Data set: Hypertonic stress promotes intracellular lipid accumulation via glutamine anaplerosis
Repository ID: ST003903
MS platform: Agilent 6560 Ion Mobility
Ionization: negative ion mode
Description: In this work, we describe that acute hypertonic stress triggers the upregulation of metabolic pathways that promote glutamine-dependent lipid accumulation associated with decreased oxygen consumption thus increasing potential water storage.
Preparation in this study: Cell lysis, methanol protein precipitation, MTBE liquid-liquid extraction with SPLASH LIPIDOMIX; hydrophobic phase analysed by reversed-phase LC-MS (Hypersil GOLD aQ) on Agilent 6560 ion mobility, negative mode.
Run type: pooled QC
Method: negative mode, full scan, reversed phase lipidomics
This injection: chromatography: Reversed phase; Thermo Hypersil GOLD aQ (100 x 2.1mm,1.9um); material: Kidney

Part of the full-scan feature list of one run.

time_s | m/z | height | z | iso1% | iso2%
1056 | 545.0230 | 1.6e4 | - | - | -
1056 | 523.0218 | 1.4e4 | - | - | -
1056 | 767.0463 | 1.3e4 | - | - | -
1056 | 827.0503 | 1.3e4 | - | - | -
1056 | 252.9909 | 1.2e4 | - | - | -
1056 | 935.0592 | 1.2e4 | - | - | -
1056 | 1194.9240 | 1.2e4 | - | - | -
1056 | 185.0276 | 1.0e4 | - | - | -
1056 | 214.9954 | 9.3e3 | - | - | -
1056 | 260.9999 | 9.3e3 | - | - | -
1056 | 1121.0739 | 9.1e3 | - | - | -
1056 | 1159.0787 | 8.7e3 | - | - | -
1057 | 513.0223 | 1.6e4 | - | - | -
1057 | 849.0534 | 1.4e4 | - | - | -
1057 | 729.0415 | 1.4e4 | - | - | -
1057 | 694.9589 | 1.3e4 | - | - | -
1057 | 255.0055 | 1.1e4 | - | - | -
1057 | 712.4870 | 9.9e3 | - | - | -
1057 | 1141.0763 | 8.5e3 | - | - | -
1058 | 1422.9490 | 2.1e4 | - | - | -
1058 | 413.0128 | 1.6e4 | - | - | -
1058 | 531.0215 | 1.6e4 | - | - | -
1058 | 597.0294 | 1.6e4 | - | - | -
1058 | 659.0352 | 1.5e4 | - | - | -
1058 | 1447.9611 | 1.5e4 | 1 | 91 | -
1058 | 637.0336 | 1.5e4 | - | - | -
1058 | 699.4802 | 1.4e4 | 2 | 89 | -
1058 | 283.0039 | 1.4e4 | - | - | -
1058 | 905.0564 | 1.2e4 | - | - | -
1058 | 1119.0732 | 9.3e3 | - | - | -
1058 | 1201.0830 | 7.8e3 | - | - | -
1059 | 745.0408 | 1.3e4 | - | - | -
1059 | 1087.0711 | 9.8e3 | - | - | -
1059 | 1065.0691 | 9.6e3 | - | - | -
1059 | 1063.0686 | 9.5e3 | - | - | -
1059 | 1147.0751 | 9.4e3 | - | - | -
1059 | 1185.0814 | 7.9e3 | - | - | -
1060 | 691.0379 | 1.6e4 | - | - | -
1060 | 589.0308 | 1.4e4 | - | - | -
1060 | 294.9991 | 1.4e4 | - | - | -
1060 | 811.0491 | 1.4e4 | - | - | -
1060 | 713.0379 | 1.4e4 | - | - | -
1060 | 891.0556 | 1.2e4 | - | - | -
1060 | 272.9964 | 1.2e4 | - | - | -
1060 | 228.9913 | 9.9e3 | - | - | -
1060 | 1149.0758 | 8.7e3 | - | - | -
1061 | 495.0190 | 1.6e4 | - | - | -
1061 | 893.0563 | 1.2e4 | - | - | -
1061 | 929.0585 | 1.2e4 | - | - | -
1061 | 1009.0659 | 1.1e4 | - | - | -
1061 | 1177.0784 | 8.9e3 | - | - | -
1061 | 1181.0801 | 7.8e3 | - | - | -
1062 | 1421.9452 | 2.3e4 | - | - | -
1062 | 681.0357 | 1.4e4 | - | - | -
1062 | 1144.9272 | 1.3e4 | - | - | -
1062 | 1019.0648 | 1.2e4 | - | - | -
1062 | 951.0599 | 1.1e4 | - | - | -
1062 | 219.0035 | 1.0e4 | - | - | -
1062 | 1145.0750 | 9.6e3 | - | - | -
1062 | 680.9600 | 8.4e3 | - | - | -
1063 | 477.0200 | 1.6e4 | - | - | -
1063 | 741.0419 | 1.5e4 | - | - | -
1063 | 683.0378 | 1.4e4 | - | - | -
1063 | 667.0370 | 1.3e4 | - | - | -
1063 | 901.0560 | 1.3e4 | - | - | -
1063 | 1005.0645 | 1.1e4 | - | - | -
1063 | 994.9366 | 1.1e4 | - | - | -
1064 | 357.0047 | 2.0e4 | - | - | -
1064 | 481.0098 | 1.7e4 | - | - | -
1064 | 527.0238 | 1.6e4 | - | - | -
1064 | 721.0423 | 1.5e4 | - | - | -
1064 | 297.0015 | 1.4e4 | - | - | -
1064 | 735.0440 | 1.4e4 | - | - | -
1064 | 819.0494 | 1.3e4 | - | - | -
1064 | 915.0574 | 1.2e4 | - | - | -
1064 | 1171.0815 | 9.1e3 | - | - | -
1064 | 1123.0743 | 9.1e3 | - | - | -
1064 | 1139.0772 | 9.0e3 | - | - | -
1064 | 229.0079 | 8.4e3 | - | - | -
1065 | 509.0227 | 1.6e4 | - | - | -
1065 | 751.0439 | 1.4e4 | - | - | -
1065 | 807.0482 | 1.4e4 | - | - | -
1065 | 337.0079 | 1.4e4 | - | - | -
1065 | 251.0029 | 1.1e4 | - | - | -
1065 | 991.0638 | 1.1e4 | - | - | -
1065 | 1073.0686 | 1.0e4 | - | - | -
1065 | 186.9997 | 9.1e3 | - | - | -
1065 | 1107.0723 | 9.1e3 | - | - | -
1066 | 635.0341 | 1.3e4 | - | - | -
1066 | 409.0114 | 1.3e4 | - | - | -
1066 | 1023.0666 | 1.1e4 | - | - | -
1066 | 1039.0679 | 1.0e4 | - | - | -
1066 | 1131.0737 | 1.0e4 | - | - | -
1067 | 244.9861 | 1.7e4 | - | - | -
1067 | 127.0400 | 8.0e3 | - | - | -
1068 | 242.9916 | 1.6e4 | - | - | -
1068 | 503.0207 | 1.5e4 | - | - | -
1068 | 897.0563 | 1.2e4 | - | - | -
1068 | 266.9988 | 1.1e4 | - | - | -
1069 | 913.0582 | 1.2e4 | - | - | -
1069 | 975.0621 | 1.1e4 | - | - | -
1069 | 1095.0712 | 9.0e3 | - | - | -
1069 | 1137.0761 | 8.8e3 | - | - | -
1070 | 885.9003 | 1.9e4 | 1 | 66 | -
1071 | 271.1910 | 1.3e4 | - | - | -
1071 | 243.1236 | 8.2e3 | - | - | -
1072 | 250.9946 | 9.2e3 | - | - | -
1075 | 1478.0132 | 1.0e4 | 1 | 90 | -
1075 | 790.5938 | 8.2e3 | - | - | -
1076 | 1413.9791 | 2.2e4 | 1 | 94 | 44
1076 | 1439.9963 | 1.2e4 | 1 | 84 | -
1078 | 257.1388 | 9.6e3 | - | - | -
1078 | 173.0455 | 8.9e3 | - | - | -
1080 | 299.1856 | 9.7e3 | - | - | -
1080 | 369.3010 | 9.1e3 | - | - | -
1081 | 703.7334 | 1.5e4 | - | - | -
1081 | 285.2069 | 1.1e4 | - | - | -
1081 | 329.1607 | 1.0e4 | - | - | -
1081 | 251.0016 | 9.1e3 | - | - | -
1081 | 341.2325 | 7.8e3 | - | - | -
1082 | 313.2381 | 1.0e4 | - | - | -
1082 | 257.1754 | 9.1e3 | - | - | -
1082 | 355.2852 | 8.8e3 | - | - | -
1083 | 369.1930 | 9.5e3 | - | - | -
1083 | 387.2017 | 8.5e3 | - | - | -
1083 | 666.5096 | 8.4e3 | - | - | -
1084 | 289.0086 | 1.5e4 | - | - | -
1084 | 267.0058 | 1.2e4 | - | - | -
1084 | 266.9878 | 1.2e4 | - | - | -
1084 | 973.0613 | 1.1e4 | - | - | -
1084 | 111.0452 | 8.9e3 | - | - | -
1084 | 794.9531 | 8.8e3 | - | - | -
1084 | 595.4117 | 7.9e3 | - | - | -
1084 | 327.2540 | 7.8e3 | - | - | -
1085 | 264.9953 | 1.5e4 | - | - | -
1085 | 731.0411 | 1.3e4 | - | - | -
1085 | 947.0601 | 1.2e4 | - | - | -
1085 | 305.0203 | 1.1e4 | - | - | -
1085 | 1037.0677 | 1.0e4 | - | - | -
1085 | 1075.0679 | 9.9e3 | - | - | -
1085 | 431.2280 | 8.8e3 | - | - | -
1086 | 242.9878 | 1.6e4 | - | - | -
1086 | 677.0361 | 1.4e4 | - | - | -
1086 | 705.0399 | 1.4e4 | - | - | -
1086 | 231.0039 | 1.3e4 | - | - | -
1086 | 228.9909 | 1.1e4 | - | - | -
1087 | 1144.9274 | 1.4e4 | - | - | -
1087 | 769.0454 | 1.4e4 | - | - | -
1087 | 761.0444 | 1.3e4 | - | - | -
1087 | 717.0419 | 1.3e4 | - | - | -
1087 | 279.0020 | 1.2e4 | - | - | -
1087 | 965.0618 | 1.1e4 | - | - | -
1087 | 967.0615 | 1.1e4 | - | - | -
1087 | 1294.9170 | 1.1e4 | - | - | -
1087 | 270.9971 | 1.0e4 | - | - | -
1087 | 744.9541 | 8.4e3 | - | - | -
1087 | 1203.0846 | 7.8e3 | - | - | -
1088 | 511.0235 | 1.6e4 | - | - | -
1088 | 641.0342 | 1.5e4 | - | - | -
1088 | 727.0394 | 1.4e4 | - | - | -
1088 | 304.9982 | 1.4e4 | - | - | -
1088 | 459.0182 | 1.4e4 | - | - | -
1088 | 963.0623 | 1.1e4 | - | - | -
1088 | 1113.0754 | 9.7e3 | - | - | -
1088 | 232.9855 | 9.2e3 | - | - | -
1089 | 254.9945 | 1.5e4 | - | - | -
1089 | 599.0287 | 1.4e4 | - | - | -
1089 | 1244.9206 | 1.2e4 | - | - | -
1089 | 1093.0709 | 9.6e3 | - | - | -
1089 | 207.0016 | 8.9e3 | - | - | -
1089 | 1141.0787 | 8.4e3 | - | - | -
1089 | 233.0042 | 8.3e3 | - | - | -
1089 | 1169.0807 | 8.2e3 | - | - | -
1090 | 1449.9772 | 2.2e4 | 1 | 89 | -
1090 | 349.0065 | 1.4e4 | - | - | -
1090 | 474.2857 | 1.4e4 | - | - | -
1090 | 649.0342 | 1.3e4 | - | - | -
1090 | 1194.9238 | 1.2e4 | - | - | -
1090 | 997.0642 | 1.1e4 | - | - | -
1090 | 1007.0652 | 1.1e4 | - | - | -
1090 | 212.9976 | 9.0e3 | - | - | -
1091 | 944.9409 | 2.4e4 | - | - | -
1091 | 369.0069 | 1.9e4 | - | - | -
1091 | 579.0285 | 1.8e4 | - | - | -
1091 | 573.0282 | 1.5e4 | - | - | -
1091 | 757.0442 | 1.4e4 | - | - | -
1091 | 296.9970 | 1.4e4 | - | - | -
1091 | 553.0257 | 1.3e4 | - | - | -
1091 | 835.0514 | 1.3e4 | - | - | -
1091 | 841.0506 | 1.3e4 | - | - | -
1091 | 903.0566 | 1.2e4 | - | - | -
1091 | 714.0134 | 1.1e4 | - | - | -
1091 | 923.0580 | 1.1e4 | - | - | -
1091 | 985.0623 | 1.1e4 | - | - | -
1091 | 1480.0306 | 1.0e4 | - | - | -
1091 | 1115.0737 | 9.6e3 | - | - | -
1091 | 201.1130 | 9.5e3 | - | - | -
1091 | 1129.0761 | 9.3e3 | - | - | -
1091 | 1189.0824 | 8.6e3 | - | - | -
1091 | 1475.9951 | 8.6e3 | - | - | -
1091 | 1155.0793 | 8.4e3 | - | - | -
1091 | 1163.0776 | 8.4e3 | - | - | -
1091 | 717.7467 | 8.1e3 | - | - | -
1092 | 671.0382 | 1.5e4 | - | - | -
1092 | 763.0450 | 1.3e4 | - | - | -
1092 | 1029.0648 | 1.1e4 | - | - | -
1092 | 220.9852 | 8.9e3 | - | - | -
1092 | 1151.0760 | 8.1e3 | - | - | -
1092 | 229.0077 | 8.0e3 | - | - | -
1092 | 1185.0849 | 7.9e3 | - | - | -
1092 | 1215.0888 | 7.8e3 | - | - | -
1093 | 713.4952 | 1.2e4 | - | - | -
1093 | 909.0582 | 1.1e4 | - | - | -
1093 | 219.0036 | 1.1e4 | - | - | -
1093 | 1423.9625 | 1.0e4 | - | - | -
1093 | 297.0152 | 9.9e3 | - | - | -
1094 | 473.0153 | 1.9e4 | - | - | -
1094 | 567.0259 | 1.4e4 | - | - | -
1094 | 305.0049 | 1.3e4 | - | - | -
1094 | 111.0451 | 7.8e3 | - | - | -
1098 | 264.9974 | 1.1e4 | - | - | -
1099 | 218.9950 | 1.1e4 | - | - | -
1099 | 1051.0682 | 1.0e4 | - | - | -
1100 | 251.0034 | 9.9e3 | - | - | -
1100 | 166.9940 | 9.1e3 | - | - | -
1101 | 561.0282 | 1.8e4 | - | - | -
1102 | 621.0335 | 1.5e4 | - | - | -
1102 | 241.0068 | 1.4e4 | - | - | -
1102 | 260.9992 | 1.0e4 | - | - | -
1102 | 271.0070 | 9.7e3 | - | - | -
1103 | 657.0371 | 1.5e4 | - | - | -
1103 | 701.0388 | 1.4e4 | - | - | -
1103 | 273.0086 | 1.4e4 | - | - | -
1104 | 1211.0831 | 8.3e3 | - | - | -
1105 | 235.0001 | 1.1e4 | - | - | -
1105 | 714.0245 | 8.0e3 | - | - | -
1106 | 1375.9636 | 1.5e4 | 1 | 82 | -
1106 | 263.0026 | 1.4e4 | - | - | -
1106 | 1069.0713 | 9.7e3 | - | - | -
1106 | 257.1755 | 8.4e3 | - | - | -
1107 | 485.0184 | 1.5e4 | - | - | -
1107 | 785.0475 | 1.4e4 | - | - | -
1107 | 305.0200 | 1.1e4 | - | - | -
1108 | 251.0016 | 1.2e4 | - | - | -
1108 | 214.9959 | 1.0e4 | - | - | -
1108 | 211.0002 | 9.9e3 | - | - | -
1108 | 1153.0779 | 8.6e3 | - | - | -
1109 | 242.9921 | 1.6e4 | - | - | -
1109 | 479.0211 | 1.6e4 | - | - | -
1109 | 244.9861 | 1.5e4 | - | - | -
1109 | 711.0390 | 1.5e4 | - | - | -
1109 | 723.0410 | 1.5e4 | - | - | -
1109 | 775.0456 | 1.5e4 | - | - | -
1109 | 231.0039 | 1.3e4 | - | - | -
1109 | 245.0031 | 1.3e4 | - | - | -
1109 | 885.0552 | 1.2e4 | - | - | -
1109 | 1201.0834 | 8.5e3 | - | - | -
1110 | 254.9940 | 1.6e4 | - | - | -
1110 | 327.0043 | 1.2e4 | - | - | -
1111 | 369.0338 | 1.3e4 | - | - | -
1111 | 219.0037 | 1.1e4 | - | - | -
1111 | 265.0088 | 1.1e4 | - | - | -
1111 | 1442.0148 | 1.0e4 | 1 | 97 | -
1112 | 437.0180 | 2.0e4 | - | - | -
1112 | 230.9959 | 1.3e4 | - | - | -
1112 | 292.9985 | 1.2e4 | - | - | -
1113 | 927.9492 | 1.0e4 | - | - | -
1113 | 1165.0800 | 8.4e3 | - | - | -
1114 | 547.0252 | 1.8e4 | - | - | -
1114 | 242.9883 | 1.7e4 | - | - | -
1114 | 247.0002 | 1.5e4 | - | - | -
1114 | 739.0431 | 1.4e4 | - | - | -
1114 | 749.0446 | 1.3e4 | - | - | -
1114 | 261.0015 | 1.0e4 | - | - | -
1114 | 1185.0829 | 8.2e3 | - | - | -
1115 | 285.0005 | 1.6e4 | - | - | -
1115 | 783.0466 | 1.4e4 | - | - | -
1115 | 855.0519 | 1.3e4 | - | - | -
1115 | 931.0589 | 1.2e4 | - | - | -
1115 | 939.0598 | 1.2e4 | - | - | -
1115 | 995.0636 | 1.1e4 | - | - | -
1115 | 1041.0682 | 1.1e4 | - | - | -
1116 | 162.9979 | 8.0e3 | - | - | -
1117 | 435.0139 | 1.7e4 | - | - | -
1117 | 459.0175 | 1.4e4 | - | - | -
1117 | 1044.9343 | 1.4e4 | - | - | -
1117 | 781.0461 | 1.3e4 | - | - | -
1117 | 127.0401 | 8.0e3 | - | - | -
1118 | 591.0302 | 1.6e4 | - | - | -
1118 | 303.0043 | 1.3e4 | - | - | -
1118 | 917.0575 | 1.2e4 | - | - | -
1118 | 1011.0652 | 1.1e4 | - | - | -
1118 | 199.0006 | 9.1e3 | - | - | -
1119 | 319.0027 | 2.1e4 | - | - | -
1119 | 401.0103 | 2.0e4 | - | - | -
1119 | 445.0152 | 1.6e4 | - | - | -
1119 | 337.0072 | 1.4e4 | - | - | -
1119 | 304.9969 | 1.3e4 | - | - | -
1120 | 475.0193 | 1.5e4 | - | - | -
1120 | 793.0472 | 1.4e4 | - | - | -
1120 | 260.9984 | 1.1e4 | - | - | -
1120 | 971.0603 | 1.1e4 | - | - | -
1121 | 433.0172 | 1.8e4 | - | - | -
1121 | 295.0025 | 1.3e4 | - | - | -
1121 | 666.5098 | 9.0e3 | - | - | -
1121 | 166.9942 | 8.4e3 | - | - | -
1121 | 116.9961 | 7.9e3 | - | - | -
1122 | 305.0053 | 1.4e4 | - | - | -
1122 | 264.9913 | 1.4e4 | - | - | -
1122 | 200.9994 | 8.1e3 | - | - | -
1122 | 489.2717 | 8.1e3 | - | - | -
1123 | 391.0064 | 2.1e4 | - | - | -
1123 | 779.0468 | 1.4e4 | - | - | -
1123 | 267.0056 | 1.2e4 | - | - | -
1123 | 1189.0817 | 7.9e3 | - | - | -
1124 | 377.0096 | 1.5e4 | - | - | -
1124 | 933.0589 | 1.2e4 | - | - | -
1124 | 1167.0799 | 8.3e3 | - | - | -
1125 | 463.0174 | 1.6e4 | - | - | -
1125 | 1094.9304 | 1.4e4 | - | - | -
1125 | 907.0572 | 1.2e4 | - | - | -
1126 | 369.0046 | 1.8e4 | - | - | -
1126 | 581.0244 | 1.7e4 | - | - | -
1126 | 230.9880 | 1.5e4 | - | - | -
1126 | 959.0613 | 1.1e4 | - | - | -
1127 | 321.0078 | 1.6e4 | - | - | -
1127 | 863.0548 | 1.3e4 | - | - | -
1128 | 298.9959 | 1.6e4 | - | - | -
1128 | 895.0554 | 1.3e4 | - | - | -
1129 | 1458.0356 | 1.9e4 | 1 | 42 | -
1129 | 541.0256 | 1.5e4 | - | - | -
1129 | 789.0469 | 1.5e4 | - | - | -
1129 | 815.0497 | 1.3e4 | - | - | -
1129 | 252.9909 | 1.3e4 | - | - | -
1129 | 1047.0656 | 1.0e4 | - | - | -
1129 | 373.1862 | 8.5e3 | - | - | -
1129 | 832.6064 | 7.9e3 | - | - | -
1130 | 244.9945 | 1.5e4 | - | - | -
1130 | 521.0231 | 1.4e4 | - | - | -
1130 | 292.9990 | 1.3e4 | - | - | -
1131 | 821.0497 | 1.4e4 | - | - | -
1131 | 387.2019 | 8.4e3 | - | - | -
1132 | 327.0047 | 1.3e4 | - | - | -
1132 | 343.0028 | 1.3e4 | - | - | -
1132 | 270.9987 | 1.1e4 | - | - | -
1132 | 1045.0643 | 1.1e4 | - | - | -
1132 | 271.0179 | 8.7e3 | - | - | -
1132 | 357.1909 | 8.0e3 | - | - | -
1133 | 489.0192 | 1.4e4 | - | - | -
1133 | 127.0402 | 8.3e3 | - | - | -
1133 | 205.0067 | 8.1e3 | - | - | -
1134 | 535.0233 | 1.6e4 | - | - | -
1134 | 615.0317 | 1.5e4 | - | - | -
1134 | 1053.0691 | 1.0e4 | - | - | -
1134 | 260.9960 | 9.7e3 | - | - | -
1134 | 215.1285 | 8.3e3 | - | - | -
1135 | 803.0486 | 1.4e4 | - | - | -
1136 | 242.9913 | 1.7e4 | - | - | -
1136 | 609.0314 | 1.6e4 | - | - | -
1136 | 266.9881 | 1.3e4 | - | - | -
1136 | 267.0056 | 1.2e4 | - | - | -
1136 | 1017.0638 | 1.1e4 | - | - | -
1136 | 207.0050 | 8.8e3 | - | - | -
1136 | 431.2285 | 7.9e3 | - | - | -
1137 | 409.0105 | 1.4e4 | - | - | -
1137 | 257.1390 | 8.5e3 | - | - | -
1137 | 1195.0796 | 7.9e3 | - | - | -
1138 | 483.0188 | 1.8e4 | - | - | -
1138 | 515.0220 | 1.8e4 | - | - | -
1138 | 745.7797 | 8.2e3 | - | - | -
1138 | 257.1752 | 7.7e3 | - | - | -
1139 | 449.0165 | 1.6e4 | - | - | -
1139 | 549.0239 | 1.6e4 | - | - | -
1139 | 336.9993 | 1.6e4 | - | - | -
1139 | 349.0064 | 1.5e4 | - | - | -
1139 | 297.0019 | 1.4e4 | - | - | -
1139 | 1199.0840 | 7.9e3 | - | - | -
1139 | 1426.9849 | 7.8e3 | - | - | -
1139 | 1191.0785 | 7.7e3 | - | - | -
1140 | 170.9876 | 9.0e3 | - | - | -
1141 | 497.0219 | 1.9e4 | - | - | -
1141 | 192.9909 | 1.7e4 | - | - | -
1141 | 471.0173 | 1.5e4 | - | - | -
1142 | 304.9973 | 1.4e4 | - | - | -
1143 | 307.0033 | 2.0e4 | - | - | -
1143 | 653.0366 | 1.4e4 | - | - | -
1143 | 425.0133 | 1.4e4 | - | - | -
1143 | 251.0028 | 1.2e4 | - | - | -
1143 | 1061.0674 | 1.0e4 | - | - | -
1144 | 417.0134 | 1.7e4 | - | - | -
1144 | 242.9877 | 1.6e4 | - | - | -
1144 | 525.0246 | 1.5e4 | - | - | -
1144 | 755.0441 | 1.4e4 | - | - | -
1144 | 273.0156 | 1.4e4 | - | - | -
1144 | 1097.0734 | 9.4e3 | - | - | -
1144 | 253.0082 | 8.3e3 | - | - | -
1144 | 1187.0831 | 8.1e3 | - | - | -
1145 | 395.0110 | 1.8e4 | - | - | -
1145 | 501.0221 | 1.7e4 | - | - | -
1145 | 419.0141 | 1.6e4 | - | - | -
